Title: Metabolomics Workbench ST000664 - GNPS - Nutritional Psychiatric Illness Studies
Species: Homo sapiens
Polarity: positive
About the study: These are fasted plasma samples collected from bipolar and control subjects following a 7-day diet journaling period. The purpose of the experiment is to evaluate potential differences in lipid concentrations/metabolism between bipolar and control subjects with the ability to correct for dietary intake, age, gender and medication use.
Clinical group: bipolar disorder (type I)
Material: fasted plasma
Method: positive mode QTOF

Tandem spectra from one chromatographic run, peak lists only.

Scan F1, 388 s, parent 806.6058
803.9789:9
786.5866:8
785.5848:9
784.5780:5
748.5731:4
747.4899:100
623.4979:83
601.5179:20
184.0737:81
146.9816:9

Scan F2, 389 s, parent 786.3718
784.0637:11
186.0780:19
185.0765:44
184.0738:100
125.0001:5
86.0980:2

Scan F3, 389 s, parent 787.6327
785.5833:3
785.0634:7
784.5794:3
772.5783:3
187.0803:5
186.0779:33
185.0764:45
184.0738:100
125.0000:3

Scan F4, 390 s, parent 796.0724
796.0696:9
794.0402:3
790.5760:4
785.5823:53
784.5740:67
748.4939:7
747.4914:10
624.5081:5
623.4961:8
601.5161:2
580.5347:12
579.5344:21
184.0735:100
124.9999:2

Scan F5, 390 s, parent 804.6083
785.5749:8
784.5804:100
783.5660:6
782.5820:7
746.5605:72
745.4698:17
621.4765:20
602.5153:3
529.3412:4
528.3346:4
479.3320:4
184.0733:41

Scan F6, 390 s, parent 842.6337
842.6301:15
784.5783:100
184.0736:13

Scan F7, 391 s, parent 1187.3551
1187.3566:23
809.5881:4
808.5806:14
807.5701:15
806.5627:91
785.5823:16
784.5803:100
782.5614:8
772.5775:16
759.5615:2
758.5598:3
747.4857:7
623.4916:2
184.0737:9

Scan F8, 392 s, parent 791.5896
789.0405:2
784.5840:10
782.5682:10
758.5670:10
733.6083:9
650.5208:36
649.5145:2
606.5504:100
605.5497:11
185.0783:9
184.0733:74

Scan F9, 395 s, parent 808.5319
805.9893:17
625.5114:3
524.3639:3
184.9626:4
184.0734:100
125.0000:7
86.0979:3

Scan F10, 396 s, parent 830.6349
772.5808:100
771.4859:19
647.4974:17
184.0730:15

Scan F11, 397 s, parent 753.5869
753.5814:100
694.5090:26
580.5347:4
570.5178:15
385.2887:1
146.9811:1

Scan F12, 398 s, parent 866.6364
808.5799:100
184.0727:12

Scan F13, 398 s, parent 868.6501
868.6445:18
810.5940:100
184.0725:11

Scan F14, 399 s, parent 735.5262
733.2111:9
497.3401:2
185.0766:34
184.0737:100
125.0004:5
86.0984:2

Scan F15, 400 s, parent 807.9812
748.4955:8
624.5035:6
185.0753:2
184.0738:100

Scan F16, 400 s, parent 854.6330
854.6391:20
796.5814:100
184.0730:12

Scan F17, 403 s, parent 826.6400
826.6376:26
768.5840:100
184.0731:17

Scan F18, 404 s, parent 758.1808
740.6101:3
185.0753:9
184.0732:100
124.9992:3

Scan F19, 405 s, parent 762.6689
760.1442:16
498.3436:2
497.3399:2
186.0770:35
185.0753:54
184.9619:3
184.0728:100
124.9999:8
86.0977:3

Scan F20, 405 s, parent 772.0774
772.0696:15
762.5930:7
761.5790:100
760.5761:98
724.4907:13
723.4894:16
600.5021:8
599.4943:11
577.5100:3
504.3439:4
185.0736:6
184.0729:78
146.9814:3
124.9999:2

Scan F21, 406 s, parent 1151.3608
1151.3547:26
783.5688:12
782.5618:100
761.5833:14
760.5761:91
723.4822:8
599.4949:3
184.0721:7

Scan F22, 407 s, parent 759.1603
186.0769:2
185.0758:15
184.0732:100
124.9996:3

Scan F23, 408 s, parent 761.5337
759.1459:19
578.5190:3
505.3434:2
497.3399:5
496.3367:3
185.0754:37
184.9629:7
184.8500:4
184.0731:100
125.0002:10
86.0979:4

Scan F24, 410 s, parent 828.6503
811.6028:4
770.5984:66
184.0740:100

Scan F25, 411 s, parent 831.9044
812.6033:14
811.5956:100
810.5971:89
786.6063:3
773.5723:2
773.5104:8
649.5137:8
648.5780:2
185.0754:3
184.0739:44

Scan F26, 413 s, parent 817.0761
811.6118:9
810.5921:100
789.5959:5
788.5890:4
787.6215:5
787.5882:5
786.5821:5
758.5285:3
757.5072:6
675.4390:9
627.5289:12
603.5446:4
526.3193:14
526.2451:4
524.3766:9
524.3476:3
506.3837:3
506.3542:18
506.2874:4
504.3347:5
502.3144:6
463.3320:5
341.3072:3
186.0825:4
185.0729:3
184.8492:3
184.0730:36
124.9997:4

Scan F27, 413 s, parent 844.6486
844.6441:18
786.5968:100
184.0733:13

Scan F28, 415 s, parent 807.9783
788.5967:31
787.5992:100
786.5967:89
749.5136:5
625.5144:4
185.0767:4
184.0728:44

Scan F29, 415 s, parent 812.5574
810.0001:14
526.3730:2
186.0778:22
185.0762:49
184.0736:100
125.0002:6
86.0976:2

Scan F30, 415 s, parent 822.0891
822.1007:4
813.6037:2
812.6174:10
812.5862:10
811.6001:80
810.5982:85
808.5815:3
789.5857:2
788.6138:4
787.5981:6
786.6215:4
786.5956:5
774.5007:13
774.4797:2
773.5072:17
650.5220:12
650.4869:3
649.5436:2
649.5122:7
649.4891:3
627.4983:2
527.3219:5
526.3345:3
186.0779:3
185.0763:13
184.0733:100
146.9809:2
124.9989:4

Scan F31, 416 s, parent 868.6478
868.6478:17
810.5969:100
184.0729:11

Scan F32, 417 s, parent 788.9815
786.0756:7
186.0784:17
185.0773:41
184.0743:100
125.0009:5
86.0986:2

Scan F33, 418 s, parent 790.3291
788.6154:4
787.5917:5
786.5938:3
775.5908:5
605.5453:11
187.0819:8
186.0785:40
185.0768:44
184.0740:100
125.0007:4

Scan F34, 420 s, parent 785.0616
785.0607:7
782.5701:6
761.5978:3
761.5717:2
760.5809:4
185.0770:8
184.0735:100
125.0008:3

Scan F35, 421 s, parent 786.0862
784.0748:17
603.5336:2
524.3682:6
502.3278:2
184.9633:4
184.0741:100
125.0009:8
86.0987:3

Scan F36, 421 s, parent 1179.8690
1179.8552:19
811.5941:2
810.5974:3
808.5728:4
788.5970:4
787.5999:49
786.5952:100
783.5618:2
782.5579:2
184.0745:8

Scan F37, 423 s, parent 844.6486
844.6443:15
786.5931:100
184.0736:12

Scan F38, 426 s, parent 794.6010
794.5924:100
653.5468:50
184.0737:17

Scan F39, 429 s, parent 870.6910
812.6094:100
184.0738:10

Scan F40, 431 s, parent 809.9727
808.0109:2
787.6030:3
786.5909:2
784.5922:3
781.6167:2
760.6374:2
759.6144:3
750.5096:8
626.5151:6
185.0773:2
184.0736:100
125.0015:2

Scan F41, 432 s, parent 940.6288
940.6212:33
858.5694:2
812.6108:4
746.5999:100
389.0625:7
371.0516:4
195.0349:4
184.0737:11

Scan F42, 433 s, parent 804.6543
746.5995:100
253.0879:14
195.0363:3
184.0733:14

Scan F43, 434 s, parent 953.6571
953.6580:20
759.6348:100
184.0741:16

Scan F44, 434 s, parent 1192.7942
1192.7904:100
1175.7715:6
1119.7435:2
1119.7019:8
1063.7689:1
1063.6475:16
1045.6221:2
1007.5816:7
1007.5435:2
989.5490:1
951.4761:1
899.5812:2
897.6130:2
897.5779:1
835.5833:1
813.6008:1
812.6125:1
812.5928:2
807.6379:2
786.6481:2
786.5921:1
784.5823:2
782.6276:2
763.5947:1
552.5353:3
535.5341:1
534.5193:5
259.1683:20

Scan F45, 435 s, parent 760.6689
758.1959:5
742.6215:6
185.0766:21
184.0741:100
125.0005:4

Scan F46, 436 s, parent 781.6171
781.6110:100
722.5415:32
640.5682:1
598.5470:16

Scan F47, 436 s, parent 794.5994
794.5965:100
792.0518:1
735.5286:2
653.5466:18
526.3293:1
184.0741:19

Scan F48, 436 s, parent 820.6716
762.5942:100
184.0742:19

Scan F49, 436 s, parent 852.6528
852.6420:39
794.6032:100
792.5048:2
184.0737:15

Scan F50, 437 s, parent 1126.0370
1126.0275:71
1021.6058:4
813.6188:3
811.5948:5
796.6182:3
789.5946:4
747.6115:4
742.5551:11
622.6180:7
574.5109:100
534.5329:4
184.0702:3

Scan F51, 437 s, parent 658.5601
641.5096:40
623.5369:32
605.5481:12
361.2731:16
342.3148:2
339.2886:5
337.2738:100
335.2597:3
287.2397:10
269.2263:7
263.2387:2
203.1806:4
